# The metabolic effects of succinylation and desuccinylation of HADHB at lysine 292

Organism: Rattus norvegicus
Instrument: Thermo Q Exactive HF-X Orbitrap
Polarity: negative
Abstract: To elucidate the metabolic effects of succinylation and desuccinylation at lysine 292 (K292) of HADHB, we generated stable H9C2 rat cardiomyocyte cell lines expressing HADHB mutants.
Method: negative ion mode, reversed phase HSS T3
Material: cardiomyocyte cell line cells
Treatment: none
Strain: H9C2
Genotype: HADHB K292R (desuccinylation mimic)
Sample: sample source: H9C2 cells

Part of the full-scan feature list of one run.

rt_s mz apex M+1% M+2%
67 412.882 1.3e7 - -
67 292.922 1.1e7 - -
67 532.843 8.0e6 - -
68 302.533 2.4e7 27 -
68 402.010 1.1e7 - -
68 249.039 1.1e7 - -
68 187.039 7.6e6 - -
68 156.990 5.7e6 - -
69 195.044 5.1e8 7 2
69 96.959 3.9e8 - -
69 306.076 3.8e8 12 4
69 426.021 1.8e8 13 3
69 402.994 6.3e7 10 4
69 191.018 6.1e7 8 -
69 151.062 5.2e7 4 5
69 565.045 3.5e7 20 -
69 404.052 3.2e7 - -
69 606.076 3.0e7 15 -
69 87.008 2.2e7 - -
69 194.038 2.1e7 - -
69 305.068 2.1e7 - -
69 98.955 1.5e7 - -
69 134.894 1.4e7 - -
69 442.015 1.3e7 - -
69 328.059 1.3e7 - -
69 323.027 1.3e7 - -
69 145.013 1.2e7 - -
69 662.102 1.1e7 - -
69 272.089 1.0e7 - -
69 760.081 9.9e6 - -
69 125.000 9.7e6 - -
69 187.000 9.2e6 - -
69 113.020 8.7e6 - -
69 148.043 8.3e6 - -
69 216.918 7.2e6 - -
69 444.033 7.1e6 - -
69 338.988 6.6e6 - -
69 184.985 6.5e6 - -
69 481.976 6.2e6 - -
69 545.980 6.0e6 - -
70 89.023 4.1e8 3 1
70 128.034 1.9e8 6 -
70 180.066 5.4e7 8 -
70 611.145 5.0e7 25 14
70 346.055 4.3e7 14 -
70 112.936 3.8e7 - -
70 199.037 3.6e7 - -
70 540.051 1.7e7 20 -
70 505.989 1.5e7 14 -
70 114.026 1.4e7 - -
70 226.012 9.0e6 - -
70 362.050 6.0e6 - -
70 206.020 6.2e6 - -
70 279.039 6.1e6 - -
71 168.046 2.0e8 9 -
71 266.022 4.0e7 10 -
71 204.022 2.2e7 - -
73 274.888 8.1e6 - -
73 226.004 6.2e6 - -
73 137.130 3.4e8 6 -
73 116.070 5.6e6 - -
73 136.124 5.6e6 - -
74 130.086 2.4e8 7 -
75 88.039 8.3e6 - -
75 114.055 8.0e6 - -
76 117.018 1.3e7 - -
77 611.145 1.5e7 - -
78 289.009 6.2e6 - -
79 180.066 1.9e7 - -
83 161.044 6.0e6 - -
84 103.039 8.8e6 5 -
88 178.972 1.2e7 - -
91 365.135 6.0e6 19 -
91 116.971 6.1e6 - -
92 115.039 7.0e7 7 -
97 101.023 1.8e7 - -
105 284.031 1.1e7 15 -
105 222.030 1.1e7 7 31
105 351.133 7.5e6 25 -
106 164.071 2.8e8 10 1
106 246.075 1.3e7 14 -
106 147.044 6.9e6 9 -
106 262.048 5.9e6 12 -
106 83.024 5.6e6 - -
106 87.008 1.4e7 - -
109 98.024 7.1e6 - -
112 117.055 1.7e7 6 -
115 141.016 4.2e7 5 -
121 89.023 5.3e7 - -
121 87.008 1.3e7 - -
122 218.103 1.7e8 9 1
122 254.080 7.6e6 12 34
122 338.062 6.0e6 11 -
123 316.080 1.1e7 - -
123 83.024 8.4e6 - -
132 88.039 5.7e6 - -
133 266.071 1.3e7 13 37
133 290.117 1.2e7 15 -
134 208.114 3.6e8 13 1
134 207.107 2.7e7 - -
134 439.215 1.4e7 22 5
134 417.235 1.3e7 26 4
134 328.073 1.2e7 13 -
134 306.092 1.0e7 14 -
134 121.081 7.5e6 8 -
134 120.074 7.3e6 - -
135 78.958 2.5e7 - -
135 244.089 8.5e6 13 29
135 434.184 7.7e6 34 -
135 412.203 6.7e6 30 -
135 203.082 1.3e8 12 1
139 87.008 1.3e7 - -
141 255.991 7.4e6 11 64
141 317.993 5.6e6 9 33
141 198.032 2.4e8 10 33
141 280.035 9.9e6 12 31
143 117.055 1.6e7 6 -
144 492.699 8.1e6 44 -
144 181.050 7.7e6 11 -
147 449.184 6.6e6 39 -
150 89.023 5.1e7 - -
150 167.019 1.2e7 - -
153 178.972 7.5e6 4 -
155 87.008 1.3e7 - -
156 129.055 3.5e8 7 1
156 83.024 7.4e6 - -
160 134.046 2.0e7 6 -
160 356.103 1.1e7 18 5
160 332.060 1.0e7 14 39
168 165.018 6.0e6 8 -
171 87.008 1.3e7 - -
171 89.023 4.9e7 - -
174 89.023 4.7e7 - -
191 231.069 4.3e7 11 4
200 131.070 3.9e7 7 1
200 87.008 1.3e7 - -
201 186.113 1.6e7 10 -
205 274.111 1.4e7 15 3
207 121.028 2.6e7 7 -
211 229.134 1.8e7 15 -
212 307.112 7.9e7 16 4
212 87.008 1.3e7 - -
212 351.101 6.9e6 17 4
215 173.081 8.2e6 10 -
221 159.102 5.6e6 8 -
223 151.039 1.2e7 9 -
224 143.070 6.9e6 - -
229 89.023 4.7e7 - -
230 137.023 1.7e7 7 -
235 87.008 1.2e7 - -
240 353.048 5.4e7 20 4
240 89.023 4.8e7 - -
240 255.232 2.0e7 - -
240 157.086 1.2e7 11 -
245 87.008 1.2e7 - -
246 150.001 3.1e7 9 5
246 232.984 3.0e7 12 5
246 174.997 2.1e7 - -
246 317.002 5.5e6 15 -
247 235.001 3.5e8 11 9
247 278.989 2.1e8 14 8
247 241.072 2.7e7 15 -
247 266.989 7.7e6 - -
247 376.965 7.1e6 15 -
248 165.040 1.6e8 - -
248 225.062 1.1e8 - -
248 149.009 1.8e7 - -
248 166.040 1.4e7 10 -
248 226.061 1.2e7 - -
248 167.037 1.2e7 - -
248 227.057 7.3e6 - -
248 240.042 6.6e6 - -
248 201.017 6.4e6 - -
249 187.096 4.6e7 11 -
250 119.034 5.5e7 - -
250 87.008 1.4e7 - -
250 183.102 8.6e6 - -
251 89.023 4.7e7 - -
251 292.108 9.7e6 20 -
251 126.060 2.6e9 8 -
251 208.064 2.2e7 11 -
251 98.065 6.1e6 - -
252 125.053 1.2e8 - -
252 275.111 3.8e7 16 -
252 184.018 1.0e7 - -
254 121.028 1.5e8 6 -
256 89.023 4.7e7 - -
256 175.096 7.4e6 - -
259 223.028 3.6e7 - -
259 241.038 1.5e7 17 10
259 277.016 6.1e6 17 37
260 87.008 1.2e7 - -
263 182.988 4.1e7 4 -
266 329.191 1.9e7 18 4
266 183.102 1.0e7 12 -
269 112.985 2.9e7 - -
270 221.081 1.3e7 13 -
271 89.023 4.6e7 - -
272 87.008 1.2e7 - -
274 150.001 1.2e9 7 5
274 138.019 4.5e7 6 -
274 232.004 5.6e6 - -
275 223.028 4.7e7 - -
275 241.038 1.7e7 18 10
275 224.028 7.8e6 - -
278 183.102 1.3e7 12 -
278 78.958 1.0e7 - -
278 89.023 4.3e7 - -
278 225.112 1.4e7 12 -
278 159.102 5.6e6 - -
279 201.113 1.1e7 10 -
282 171.102 6.3e7 9 -
284 192.048 7.9e6 14 4
284 333.092 7.1e6 17 -
286 89.023 4.8e7 - -
286 87.008 1.3e7 - -
288 141.016 2.9e7 - -
289 228.160 1.2e7 12 -
289 470.141 1.0e7 26 11
290 173.117 9.5e6 10 -
292 126.144 3.8e8 6 1
292 125.138 7.2e7 - -
292 208.148 6.4e6 - -
293 124.132 5.9e6 - -
293 89.023 4.6e7 - -
294 115.075 1.4e7 7 -
294 149.060 7.5e6 11 -
294 135.044 5.8e6 9 -
296 183.004 4.2e7 7 1
301 197.118 3.3e7 12 2
301 169.086 7.8e6 12 -
302 89.023 4.6e7 - -
302 87.008 1.2e7 - -
302 152.034 5.5e6 9 -
304 161.059 3.4e7 10 -
304 146.036 1.8e7 8 -
304 221.081 1.0e7 12 -
304 133.065 6.0e6 10 -
305 188.951 1.3e7 9 60
305 215.129 1.0e7 14 -
305 165.978 9.3e6 - -
308 78.958 8.5e6 - -
311 242.176 2.4e8 16 2
311 253.144 6.1e6 21 -
311 278.153 7.2e6 14 29
312 173.117 5.9e6 7 -
313 201.113 7.3e6 - -
314 152.034 1.6e7 8 -
314 185.118 6.0e6 10 -
316 223.028 1.6e7 17 11
317 87.008 1.2e7 - -
318 149.060 6.2e7 10 -
321 163.075 8.3e7 12 1
321 89.023 3.9e7 - -
323 259.097 1.6e7 16 -
323 265.144 7.7e6 15 -
323 234.976 5.7e6 - -
327 229.143 9.1e6 11 -
329 411.306 5.9e7 38 7
329 197.020 6.2e6 - -
332 129.091 1.5e7 8 -
332 199.097 7.8e6 11 -
332 89.023 3.9e7 - -
333 261.112 4.9e7 17 -
333 78.958 7.7e6 - -
335 241.144 2.0e7 14 -
335 221.081 1.3e7 13 -
335 197.154 7.6e6 15 -
335 183.102 4.5e7 12 -
335 139.112 1.4e7 11 -
335 297.047 1.2e7 25 14
337 89.023 3.7e7 - -
337 213.149 6.4e6 11 -
339 215.129 1.3e7 12 -
341 199.133 8.1e6 12 -
343 297.047 4.1e7 25 14
343 223.028 2.4e7 17 10
343 315.057 8.7e6 26 16
343 351.034 6.3e6 28 50
344 251.128 1.1e7 16 -
347 89.023 3.6e7 - -
347 197.118 1.5e7 11 -
348 87.008 1.2e7 - -
349 243.160 1.1e7 16 -
350 88.039 5.6e6 - -
350 197.020 1.9e7 7 -
351 241.144 7.1e6 15 -
352 89.023 3.6e7 - -
353 143.107 1.5e7 - -
353 270.207 1.1e7 - -
353 285.207 7.8e6 14 -
353 276.159 6.5e6 - -
354 239.059 1.7e9 18 10
354 223.027 1.0e9 17 9
354 275.037 2.0e7 - -
354 761.578 1.9e7 42 -
354 241.040 1.4e7 - -
354 226.024 1.1e7 - -
354 299.080 1.1e7 27 16
354 91.021 9.1e6 - -
354 313.079 7.8e6 - -
354 790.560 7.4e6 - -
354 277.033 7.3e6 - -
355 163.075 2.1e7 16 -
355 206.117 1.2e7 - -
355 763.591 6.3e6 - -
357 253.144 3.6e7 13 -
357 209.154 2.6e7 17 -
358 117.928 1.4e7 - -
359 411.306 1.1e9 36 7
359 823.622 4.1e8 79 31
359 116.928 1.2e8 - -
359 447.281 1.2e8 38 36
359 471.325 6.1e7 40 8
359 509.284 2.6e7 41 10
359 410.300 1.6e7 - -
359 91.513 1.4e7 - -
359 845.596 1.2e7 83 34
359 822.608 1.1e7 - -
359 91.624 1.1e7 - -
359 102.825 8.3e6 - -
359 325.201 7.5e6 - -
359 474.299 7.5e6 39 -
359 860.600 5.6e6 - -
359 102.829 5.6e6 - -
360 114.933 7.1e6 - -
361 493.309 6.7e6 51 -
363 144.110 1.3e9 8 1
363 143.107 6.2e7 - -
363 225.149 1.1e7 - -
363 556.420 1.1e7 44 -
363 204.132 7.2e6 - -
363 226.113 9.0e6 - -
365 89.023 3.4e7 6 3
365 87.008 1.1e7 - -
365 377.012 6.0e6 27 -
367 177.092 1.9e7 11 -
369 293.175 2.3e7 15 -
369 257.176 7.0e6 12 -
369 236.105 6.1e6 24 -
369 167.106 9.1e6 10 -
370 155.107 8.9e6 14 -
371 89.023 3.3e7 - -
372 221.102 2.6e7 13 6
372 281.125 8.1e6 15 -
372 149.060 6.1e6 - -
373 87.008 9.8e6 - -
374 299.026 9.4e6 24 13
374 259.097 6.2e6 16 -
377 247.133 8.3e6 15 -
378 395.311 3.7e7 38 10
378 455.332 1.1e7 44 13
381 489.213 1.5e7 26 8
381 211.133 1.5e8 14 1
381 167.143 1.6e7 13 -
381 154.063 9.6e6 - -
381 251.128 7.8e6 19 -
382 239.129 3.5e7 15 -
382 89.023 3.1e7 - -
382 195.138 1.7e7 13 -
382 763.591 8.8e6 24 -
383 160.141 6.4e8 10 -
383 522.285 2.5e7 - -
383 599.317 1.1e7 - -
383 526.317 1.0e7 27 5
383 597.305 9.1e6 - -
383 464.313 8.3e6 24 -
383 242.144 6.0e6 - -
383 157.122 2.3e8 10 1
383 473.219 6.0e7 33 7
383 299.027 1.1e7 - -
383 449.173 8.0e6 21 -
383 436.338 7.1e6 - -
384 89.023 2.8e7 - -
384 265.144 6.7e6 21 -
385 498.263 2.8e7 25 -
385 790.560 1.9e7 - -
385 293.175 1.7e7 19 -
386 524.298 2.3e7 25 -
386 480.310 1.4e7 26 8
386 313.237 9.9e6 20 -
386 249.149 6.4e6 - -
386 285.207 5.7e6 - -
387 761.579 2.8e7 45 -
387 791.563 8.9e6 - -
387 523.287 6.9e6 - -
387 840.577 6.5e6 - -
388 291.124 1.1e8 19 2
388 371.064 1.6e7 35 19
390 450.264 1.0e7 27 -
390 816.577 9.9e6 53 -
390 87.044 7.7e6 - -
390 764.538 6.4e6 - -
391 302.234 1.3e7 - -
392 552.328 1.5e7 30 9
392 491.263 8.8e6 33 -
395 395.311 1.6e8 42 10
395 455.332 5.1e7 47 12
395 748.525 2.1e7 40 -
395 791.623 1.7e7 - -
